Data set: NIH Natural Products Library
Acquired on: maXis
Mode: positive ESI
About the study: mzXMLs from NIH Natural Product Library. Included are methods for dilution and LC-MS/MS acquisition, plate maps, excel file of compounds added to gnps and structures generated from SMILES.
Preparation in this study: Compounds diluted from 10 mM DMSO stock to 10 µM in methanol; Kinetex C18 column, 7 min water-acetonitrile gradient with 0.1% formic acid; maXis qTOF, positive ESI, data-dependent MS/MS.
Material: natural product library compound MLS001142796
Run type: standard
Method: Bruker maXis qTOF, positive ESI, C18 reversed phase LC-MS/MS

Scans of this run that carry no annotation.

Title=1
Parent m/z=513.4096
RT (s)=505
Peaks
[513.413]=1000
[158.959]=371
[184.894]=296
[106.953]=225
[172.124]=211
[149.072]=207
[248.116]=202
[176.001]=197
[476.261]=197
[244.256]=193
[260.098]=188
[267.823]=188
[456.083]=188
[142.937]=178
[271.782]=174
[258.992]=164
[263.835]=164
[142.096]=160
END

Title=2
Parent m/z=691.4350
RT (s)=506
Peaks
[691.440]=1000
[251.092]=581
[688.441]=533
[687.442]=456
[187.076]=342
[205.086]=275
[519.297]=273
[233.085]=271
[631.418]=235
[269.102]=195
[579.307]=188
[689.511]=185
[270.106]=181
[223.104]=176
[632.408]=170
[689.455]=142
[551.324]=134
[347.154]=118
END

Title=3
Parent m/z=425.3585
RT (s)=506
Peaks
[425.362]=1000
[168.996]=146
[184.892]=128
[122.099]=125
[379.170]=122
[280.093]=120
[357.149]=117
[105.881]=109
[241.087]=104
[289.179]=101
[183.132]=98
[221.072]=96
[355.207]=88
[323.173]=80
[379.259]=80
[320.994]=77
[423.212]=77
[353.757]=74
END

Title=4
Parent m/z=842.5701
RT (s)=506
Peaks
[842.573]=1000
[346.173]=377
[670.415]=208
[558.312]=181
[176.145]=171
[300.159]=169
[782.548]=169
[498.292]=155
[318.174]=147
[185.108]=133
[347.167]=133
[686.448]=131
[840.600]=123
[301.169]=119
[327.163]=119
[407.229]=117
[762.611]=117
[255.128]=113
END

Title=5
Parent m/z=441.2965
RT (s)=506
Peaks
[352.676]=1000
[371.161]=408
[200.854]=360
[262.978]=344
[441.295]=344
[155.998]=336
[132.007]=320
[273.721]=320
[101.001]=312
[119.077]=312
[364.217]=312
[192.012]=304
[358.154]=304
[249.076]=288
[133.932]=272
[435.214]=256
[439.318]=240
[329.149]=232
END

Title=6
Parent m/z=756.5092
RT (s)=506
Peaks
[685.432]=1000
[686.444]=967
[712.390]=634
[713.386]=455
[687.443]=443
[711.375]=439
[551.335]=411
[711.388]=370
[299.067]=329
[695.350]=276
[691.433]=272
[424.293]=215
[653.445]=215
[216.922]=211
[321.172]=211
[95.072]=207
[688.472]=207
[208.117]=199
END

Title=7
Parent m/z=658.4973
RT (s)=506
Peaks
[658.501]=1000
[225.077]=805
[179.070]=433
[184.892]=385
[207.064]=309
[546.377]=268
[551.330]=246
[383.142]=231
[547.396]=221
[161.061]=180
[439.212]=170
[327.076]=165
[495.261]=148
[544.340]=148
[601.440]=148
[377.194]=141
[434.249]=134
[135.079]=126
END

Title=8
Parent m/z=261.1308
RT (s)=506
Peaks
[261.131]=1000
[232.115]=500
[259.125]=370
[248.122]=310
[234.126]=290
[245.121]=270
END

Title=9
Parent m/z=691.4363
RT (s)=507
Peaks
[691.442]=1000
[251.091]=892
[233.081]=818
[688.445]=573
[205.085]=553
[187.076]=492
[631.415]=481
[269.101]=424
[223.098]=353
[687.439]=260
[159.082]=207
[234.081]=197
[519.298]=197
[632.422]=183
[252.098]=182
[177.090]=176
[628.451]=161
[270.104]=159
END

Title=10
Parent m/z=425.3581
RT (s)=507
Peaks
[425.354]=1000
[267.054]=354
[105.068]=308
[281.166]=285
[397.226]=285
[203.915]=261
[357.150]=254
[135.005]=246
[234.041]=246
[423.346]=192
[385.169]=154
END

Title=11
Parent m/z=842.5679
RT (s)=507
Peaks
[346.164]=1000
[782.545]=953
[300.151]=785
[185.106]=731
[226.948]=503
[498.278]=497
[273.149]=483
[430.908]=476
[279.080]=456
[839.574]=436
[251.093]=429
[670.439]=429
[228.866]=409
[730.473]=409
[282.147]=403
[364.178]=403
[324.383]=396
[722.541]=396
END

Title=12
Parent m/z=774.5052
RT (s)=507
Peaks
[774.510]=1000
[108.082]=825
[109.078]=405
[772.494]=369
[288.159]=333
[277.109]=278
[772.557]=246
[334.166]=220
[316.157]=217
[249.101]=197
[714.499]=197
[316.181]=194
[439.234]=191
[542.346]=191
[430.510]=188
[490.238]=184
[157.095]=181
[314.116]=181
END

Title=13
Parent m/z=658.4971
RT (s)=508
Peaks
[658.504]=1000
[207.071]=435
[225.077]=405
[439.201]=327
[546.381]=306
[179.068]=282
[551.325]=233
[547.383]=224
[549.343]=216
[656.507]=167
[601.436]=165
[252.884]=162
[151.077]=158
[99.930]=155
[265.962]=153
[383.138]=146
[435.258]=146
[495.265]=146
END

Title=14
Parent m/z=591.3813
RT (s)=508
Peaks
[591.373]=1000
[589.442]=781
[545.365]=693
[211.063]=577
[479.256]=540
[469.159]=518
[588.405]=482
[282.141]=409
[533.432]=387
[530.187]=380
[255.066]=372
[310.318]=372
[184.894]=365
[418.224]=358
[481.263]=350
[542.405]=350
[365.232]=336
[175.041]=328
END

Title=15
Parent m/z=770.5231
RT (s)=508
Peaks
[108.082]=1000
[685.428]=285
[289.131]=254
[226.953]=248
[158.964]=245
[495.266]=217
[357.984]=198
[332.153]=192
[655.467]=189
[715.517]=189
[768.037]=183
[665.465]=173
[233.165]=167
[260.164]=164
[213.794]=161
[288.156]=161
[343.235]=155
[379.228]=155
END

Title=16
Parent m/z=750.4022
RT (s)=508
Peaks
[709.384]=1000
[711.376]=507
[710.383]=464
[712.385]=331
[685.436]=288
[693.346]=186
[631.436]=137
[695.347]=120
[694.357]=93
[686.442]=92
[387.207]=78
[653.325]=76
[228.086]=65
[184.890]=64
[654.320]=64
[521.223]=63
[632.438]=62
[256.136]=60
END

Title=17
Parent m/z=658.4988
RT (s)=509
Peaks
[658.503]=1000
[225.078]=845
[207.064]=385
[546.380]=370
[377.193]=264
[601.446]=251
[549.340]=242
[293.172]=227
[551.328]=224
[495.272]=221
[161.058]=194
[179.073]=179
[195.064]=176
[151.079]=164
[184.892]=158
[132.996]=151
[165.058]=139
[235.050]=133
END

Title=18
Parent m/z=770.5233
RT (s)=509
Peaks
[108.082]=1000
[109.077]=817
[226.949]=544
[362.943]=426
[158.964]=327
[608.411]=327
[685.444]=327
[421.263]=317
[242.186]=277
[203.992]=262
[275.889]=262
[334.159]=262
[242.155]=257
[312.226]=248
[389.184]=248
[654.530]=248
[245.982]=243
[532.454]=243
END

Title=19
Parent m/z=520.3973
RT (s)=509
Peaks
[250.145]=1000
[191.109]=785
[385.170]=620
[362.268]=611
[517.370]=611
[296.145]=604
[518.310]=496
[518.388]=496
[121.101]=430
[186.892]=430
[260.137]=405
[158.970]=397
[209.120]=397
[252.873]=372
[371.171]=372
[466.327]=372
[105.068]=364
[219.097]=355
END

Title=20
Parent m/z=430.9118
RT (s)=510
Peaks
[429.319]=1000
[311.291]=566
[312.297]=540
[349.123]=316
[366.234]=296
[375.258]=283
[263.124]=270
[371.168]=263
[226.964]=257
[326.311]=250
[404.147]=243
[355.294]=237
[265.252]=224
[276.090]=224
[277.173]=217
[169.084]=211
[429.241]=197
[97.070]=191
END

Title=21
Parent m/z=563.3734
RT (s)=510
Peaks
[563.378]=1000
[561.399]=395
[158.962]=153
[271.155]=148
[213.780]=143
[297.156]=143
[337.164]=133
[193.100]=126
[339.184]=126
[312.180]=123
[449.308]=123
[156.135]=118
[184.903]=116
[282.272]=116
[460.428]=113
[226.951]=111
[405.420]=111
[182.981]=108
END

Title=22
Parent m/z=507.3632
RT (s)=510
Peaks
[505.333]=1000
[371.160]=322
[329.150]=276
[451.330]=256
[316.796]=236
[395.234]=226
[122.095]=216
[437.230]=216
[211.068]=211
[451.495]=206
[107.966]=196
[219.961]=196
[503.249]=196
[129.988]=191
[165.088]=186
[311.091]=181
[463.203]=181
[275.198]=176
END

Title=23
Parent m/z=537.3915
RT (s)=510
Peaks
[537.390]=1000
[147.069]=658
[184.888]=556
[169.047]=419
[419.245]=410
[495.309]=410
[343.995]=385
[281.056]=359
[438.159]=359
[282.283]=350
[399.197]=350
[146.182]=342
[161.022]=342
[393.195]=342
[146.057]=333
[231.106]=333
[381.798]=333
[435.339]=333
END

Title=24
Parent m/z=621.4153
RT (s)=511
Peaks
[621.421]=1000
[311.300]=150
[257.281]=146
[619.376]=141
[537.388]=132
[618.913]=127
[562.365]=113
[418.858]=109
[158.973]=104
[315.063]=104
[175.953]=102
[584.858]=102
[123.042]=99
[333.188]=97
[561.426]=97
[226.955]=95
[508.320]=95
[123.120]=92
END

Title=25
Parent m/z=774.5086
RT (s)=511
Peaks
[108.082]=1000
[277.105]=565
[772.501]=535
[109.072]=518
[243.939]=388
[298.984]=365
[438.301]=353
[715.523]=353
[770.535]=347
[314.138]=329
[540.326]=329
[165.867]=323
[226.950]=323
[375.274]=323
[270.153]=318
[320.876]=318
[411.211]=300
[109.869]=288
END

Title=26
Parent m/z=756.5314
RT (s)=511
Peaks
[756.539]=1000
[712.384]=477
[320.148]=357
[472.270]=281
[713.392]=235
[584.393]=213
[158.967]=162
[605.398]=155
[256.136]=154
[685.433]=148
[697.509]=144
[686.438]=142
[696.526]=131
[274.142]=127
[246.152]=123
[585.395]=123
[228.144]=102
[302.140]=99
END

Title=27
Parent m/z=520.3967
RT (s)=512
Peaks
[250.144]=1000
[278.148]=484
[296.150]=484
[233.137]=458
[184.890]=437
[209.122]=426
[192.107]=395
[190.129]=379
[133.101]=326
[163.111]=321
[177.090]=316
[251.150]=305
[208.146]=290
[261.094]=279
[409.285]=279
[191.166]=274
[221.114]=274
[124.078]=268
END

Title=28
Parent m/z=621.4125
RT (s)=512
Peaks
[621.418]=1000
[619.411]=620
[158.969]=342
[619.426]=289
[265.977]=247
[588.323]=221
[226.967]=202
[553.391]=198
[220.838]=194
[326.300]=190
[352.216]=186
[361.348]=186
[240.973]=175
[194.050]=171
[618.357]=171
[331.182]=167
[389.219]=167
[474.169]=167
END

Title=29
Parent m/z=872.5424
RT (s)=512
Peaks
[872.541]=1000
[308.172]=768
[326.168]=755
[344.193]=715
[226.950]=569
[812.523]=563
[280.168]=523
[471.231]=483
[350.180]=450
[760.403]=430
[327.179]=411
[423.244]=391
[231.070]=384
[295.145]=384
[372.183]=377
[813.558]=358
[171.082]=351
[591.330]=351
END

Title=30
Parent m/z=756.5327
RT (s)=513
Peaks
[756.538]=1000
[320.152]=551
[472.262]=435
[584.396]=360
[274.146]=305
[712.379]=292
[585.397]=291
[586.406]=221
[696.349]=211
[696.529]=202
[644.408]=191
[256.134]=188
[317.175]=183
[605.396]=176
[275.148]=172
[713.382]=171
[696.357]=166
[226.950]=162
END
